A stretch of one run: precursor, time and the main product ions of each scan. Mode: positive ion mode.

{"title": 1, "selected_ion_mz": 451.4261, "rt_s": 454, "productMz": [79.0541, 91.0546, 93.0701, 95.0857, 105.0702, 119.0858, 238.2159, 416.3893, 433.4149, 449.4108, 451.4257], "intensity": [546, 783, 504, 596, 658, 550, 609, 762, 501, 547, 10000]}

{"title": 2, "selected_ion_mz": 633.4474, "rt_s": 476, "productMz": [97.0281, 105.0695, 107.0850, 115.0391, 160.0603, 438.3746, 597.4285, 615.4381, 631.4308, 633.4475], "intensity": [728, 597, 535, 854, 1807, 570, 569, 585, 780, 10000]}

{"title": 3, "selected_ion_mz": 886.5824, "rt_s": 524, "productMz": [454.3679, 455.3712, 472.3782, 473.3820, 474.3853], "intensity": [2131, 704, 10000, 3293, 455]}

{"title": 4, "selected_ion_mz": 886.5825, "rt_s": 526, "productMz": [454.3678, 455.3711, 472.3780, 473.3817, 474.3849], "intensity": [2117, 576, 10000, 3489, 430]}

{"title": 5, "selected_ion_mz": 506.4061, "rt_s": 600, "productMz": [104.1069, 105.0695, 132.1021, 506.4049], "intensity": [10000, 1599, 1798, 9487]}

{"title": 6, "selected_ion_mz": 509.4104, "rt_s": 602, "productMz": [104.1073, 184.0737, 506.4050, 507.4033, 509.4106], "intensity": [1333, 504, 810, 494, 10000]}

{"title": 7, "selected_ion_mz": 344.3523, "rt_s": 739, "productMz": [74.0600, 333.3210, 344.3522], "intensity": [1084, 449, 10000]}

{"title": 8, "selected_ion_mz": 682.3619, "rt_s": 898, "productMz": [147.1159, 184.0737, 337.0227, 393.0854, 525.1785, 526.1816, 581.2425, 582.2453, 583.2491, 637.3043, 638.3085, 682.3620], "intensity": [264, 271, 690, 1118, 1047, 346, 2715, 792, 182, 1653, 683, 10000]}

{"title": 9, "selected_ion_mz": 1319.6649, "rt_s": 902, "productMz": [637.3062, 682.3641, 683.3679, 684.3694], "intensity": [1071, 10000, 3909, 754]}

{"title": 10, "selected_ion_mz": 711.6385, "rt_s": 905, "productMz": [74.0964, 95.0858, 109.1006, 184.0729, 256.2633, 420.3622, 421.3661, 437.3880, 438.3731, 439.3779, 693.6290, 711.6398], "intensity": [1070, 590, 634, 1564, 1053, 1387, 540, 1152, 1986, 620, 1010, 10000]}

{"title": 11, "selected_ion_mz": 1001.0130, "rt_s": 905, "productMz": [637.3063, 638.3073, 682.3633, 683.3671, 684.3693], "intensity": [1833, 542, 10000, 3862, 883]}

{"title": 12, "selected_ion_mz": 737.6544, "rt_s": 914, "productMz": [184.0734, 381.2971, 382.3011, 420.3631, 438.3746, 719.6465, 737.6564], "intensity": [1384, 10000, 1628, 898, 706, 553, 4343]}

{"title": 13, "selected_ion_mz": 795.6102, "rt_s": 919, "productMz": [184.0727, 381.2971, 382.3004, 435.2868, 437.3020], "intensity": [6226, 10000, 2203, 552, 985]}

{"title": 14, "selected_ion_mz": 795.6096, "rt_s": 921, "productMz": [184.0729, 381.2970, 382.3011, 435.2880, 437.3028], "intensity": [4844, 10000, 2217, 444, 982]}

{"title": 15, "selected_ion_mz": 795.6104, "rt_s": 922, "productMz": [184.0729, 381.2975, 382.3011, 437.3030], "intensity": [4338, 10000, 2097, 872]}

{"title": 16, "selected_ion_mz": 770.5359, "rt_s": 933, "productMz": [184.0730, 185.0757, 341.3046, 770.5376], "intensity": [10000, 414, 1311, 863]}

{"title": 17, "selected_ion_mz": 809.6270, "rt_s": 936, "productMz": [184.0730, 185.0762, 381.2974, 382.3003, 451.3183], "intensity": [10000, 565, 5537, 1320, 597]}

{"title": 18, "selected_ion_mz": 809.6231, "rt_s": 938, "productMz": [184.0729, 381.2966, 382.3008, 451.3181], "intensity": [10000, 4641, 1300, 628]}

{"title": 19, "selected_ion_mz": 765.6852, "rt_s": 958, "productMz": [184.0732, 185.0767, 420.3634, 421.3670, 437.3896, 438.3731, 439.3767, 747.6756, 748.6791, 765.6869], "intensity": [7866, 553, 1531, 523, 807, 1848, 658, 1321, 718, 10000]}

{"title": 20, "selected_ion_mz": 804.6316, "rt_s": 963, "productMz": [104.1067, 132.1016, 184.0728, 185.0762, 802.6172, 804.6346], "intensity": [2771, 989, 10000, 539, 638, 2386]}

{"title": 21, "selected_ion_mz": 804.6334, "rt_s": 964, "productMz": [104.1068, 132.1017, 184.0728, 185.0761, 804.6345], "intensity": [2866, 705, 10000, 504, 2406]}

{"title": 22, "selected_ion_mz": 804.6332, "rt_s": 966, "productMz": [104.1066, 132.1017, 184.0729, 185.0755, 804.6347], "intensity": [2681, 804, 10000, 611, 2981]}

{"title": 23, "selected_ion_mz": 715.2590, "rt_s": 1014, "productMz": [104.1067, 124.9996, 132.1014, 184.0730, 715.2585], "intensity": [3286, 542, 703, 10000, 4729]}

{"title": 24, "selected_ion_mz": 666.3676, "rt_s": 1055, "productMz": [147.1157, 215.1429, 223.0513, 241.0618, 271.2053, 279.1138, 335.1767, 377.0920, 397.0602, 433.1538, 434.1576, 453.1225, 509.1851, 510.1875, 621.3098, 622.3134, 623.3181, 666.3676], "intensity": [619, 831, 2561, 362, 968, 2075, 592, 432, 394, 2079, 447, 1418, 2489, 500, 8770, 2993, 701, 10000]}

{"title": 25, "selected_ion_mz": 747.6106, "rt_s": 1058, "productMz": [104.1067, 132.1012, 184.0733, 185.0768, 744.6366, 745.6391, 747.6102], "intensity": [2023, 504, 10000, 636, 1730, 1080, 715]}

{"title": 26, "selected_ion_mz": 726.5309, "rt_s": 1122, "productMz": [111.0440, 119.0852, 120.0887, 129.0544, 135.0801, 681.4719, 682.4752, 726.5292], "intensity": [504, 10000, 1004, 621, 508, 895, 415, 2615]}

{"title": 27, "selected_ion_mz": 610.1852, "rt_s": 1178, "productMz": [73.0470, 74.0965, 147.0655, 149.0448, 221.0844, 222.0851, 237.1113, 239.0945, 264.2686, 266.9987, 267.9996, 281.0515, 282.0515, 285.0095, 299.0616, 300.0609, 326.9656, 355.0700, 356.0705, 357.0673, 400.9850, 610.1840], "intensity": [4287, 3899, 3088, 2467, 4309, 886, 1006, 1804, 815, 3816, 1032, 3298, 889, 2656, 2172, 652, 843, 10000, 2932, 1781, 1410, 8589]}

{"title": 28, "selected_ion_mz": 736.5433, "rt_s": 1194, "productMz": [72.0809, 74.0964, 75.0998, 184.0727, 736.5432], "intensity": [714, 10000, 435, 831, 1963]}

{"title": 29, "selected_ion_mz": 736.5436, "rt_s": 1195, "productMz": [72.0808, 74.0964, 75.0993, 184.0727, 736.5424], "intensity": [762, 10000, 432, 474, 2795]}

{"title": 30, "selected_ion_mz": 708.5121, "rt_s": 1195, "productMz": [184.0728, 439.2038, 440.2079, 495.2655, 496.2684, 497.2710, 551.3285, 552.3322, 607.3907, 608.3942, 663.4534, 664.4568, 665.4597, 708.5104], "intensity": [1600, 1890, 519, 10000, 2832, 625, 5317, 1901, 1616, 547, 5767, 2603, 511, 8364]}

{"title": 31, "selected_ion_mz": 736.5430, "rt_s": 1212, "productMz": [72.0809, 74.0964, 184.0732, 736.5413], "intensity": [748, 10000, 513, 2023]}

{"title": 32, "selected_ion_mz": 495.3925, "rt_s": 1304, "productMz": [184.0728, 355.2839, 355.3203, 495.3912], "intensity": [1072, 420, 283, 10000]}

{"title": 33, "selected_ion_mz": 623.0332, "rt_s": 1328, "productMz": [393.9704, 455.9887, 475.9922, 477.9888, 540.0056, 558.0171, 623.0310], "intensity": [3532, 2711, 3808, 4039, 8894, 3239, 10000]}

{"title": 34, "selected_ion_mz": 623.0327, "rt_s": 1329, "productMz": [351.9604, 393.9705, 413.9763, 415.9736, 455.9857, 475.9941, 477.9905, 540.0061, 558.0180, 623.0331], "intensity": [2317, 2994, 2511, 2304, 3283, 3834, 3528, 8757, 4213, 10000]}

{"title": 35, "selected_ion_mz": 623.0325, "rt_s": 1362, "productMz": [269.9376, 289.9418, 331.9527, 351.9593, 393.9713, 413.9777, 415.9713, 455.9868, 475.9926, 477.9897, 540.0059, 541.0107, 558.0172, 623.0326], "intensity": [1070, 1043, 2055, 1289, 3193, 2118, 1628, 2909, 3166, 4201, 8880, 1116, 3522, 10000]}

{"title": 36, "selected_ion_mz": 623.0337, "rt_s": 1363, "productMz": [289.9436, 291.9392, 331.9543, 351.9609, 393.9704, 413.9771, 415.9726, 455.9879, 475.9948, 477.9898, 540.0063, 541.0097, 558.0182, 623.0325], "intensity": [928, 1034, 1852, 1329, 3697, 1880, 1763, 2294, 2795, 3402, 8200, 1284, 2545, 10000]}

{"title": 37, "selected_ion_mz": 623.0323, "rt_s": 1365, "productMz": [125.9918, 311.9469, 329.9581, 331.9539, 351.9583, 393.9704, 413.9769, 415.9736, 455.9877, 457.9835, 475.9932, 477.9904, 540.0066, 541.0093, 558.0177, 623.0323], "intensity": [881, 997, 897, 2102, 1272, 3476, 1904, 1557, 2556, 941, 2757, 3579, 8155, 1007, 2887, 10000]}

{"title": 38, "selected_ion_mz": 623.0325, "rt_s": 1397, "productMz": [289.9430, 290.9272, 331.9548, 351.9594, 393.9708, 413.9773, 415.9740, 455.9872, 457.9825, 475.9942, 477.9897, 540.0062, 541.0092, 558.0168, 623.0329], "intensity": [1113, 913, 1636, 1369, 2675, 1912, 1846, 2430, 1167, 2868, 3529, 7939, 881, 2962, 10000]}

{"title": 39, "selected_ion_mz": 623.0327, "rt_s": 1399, "productMz": [269.9373, 289.9435, 331.9530, 351.9602, 353.9568, 393.9710, 413.9776, 415.9732, 455.9873, 475.9947, 477.9893, 540.0063, 541.0074, 558.0170, 623.0318], "intensity": [1066, 884, 1853, 1525, 855, 3051, 1978, 1514, 2294, 2128, 3259, 8073, 910, 3057, 10000]}

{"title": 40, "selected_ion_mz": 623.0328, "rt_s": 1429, "productMz": [125.9922, 269.9371, 289.9425, 291.9381, 311.9465, 331.9543, 333.9495, 351.9582, 393.9705, 413.9762, 415.9713, 455.9874, 475.9930, 477.9894, 540.0059, 541.0096, 558.0167, 623.0314], "intensity": [981, 814, 1522, 1066, 836, 2444, 972, 1392, 3779, 2667, 2610, 2307, 3221, 4327, 8645, 1136, 3411, 10000]}

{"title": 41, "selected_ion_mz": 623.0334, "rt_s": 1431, "productMz": [269.9379, 289.9438, 331.9539, 351.9617, 393.9708, 413.9769, 415.9733, 455.9876, 475.9942, 477.9900, 540.0065, 541.0082, 558.0183, 623.0309], "intensity": [873, 1162, 1826, 1428, 2991, 1638, 1706, 2396, 2906, 3596, 7498, 959, 2784, 10000]}

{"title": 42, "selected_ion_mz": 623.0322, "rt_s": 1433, "productMz": [125.9918, 289.9432, 331.9540, 351.9605, 393.9712, 413.9766, 415.9716, 455.9879, 457.9831, 475.9940, 477.9896, 540.0062, 541.0085, 558.0160, 623.0324], "intensity": [963, 1478, 1723, 1337, 3334, 2081, 1882, 2348, 914, 3086, 4952, 8872, 934, 2825, 10000]}

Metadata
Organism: Leucetta (sponge)
Study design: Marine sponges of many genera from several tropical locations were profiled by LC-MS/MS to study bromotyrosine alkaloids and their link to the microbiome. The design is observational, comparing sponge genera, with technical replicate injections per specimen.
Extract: dichloromethane-methanol (1:1)
Material: frozen sponge tissue
Setting: Solomon Islands
Method: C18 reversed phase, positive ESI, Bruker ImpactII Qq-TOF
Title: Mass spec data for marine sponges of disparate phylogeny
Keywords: Marine sponge, Natural products
MassIVE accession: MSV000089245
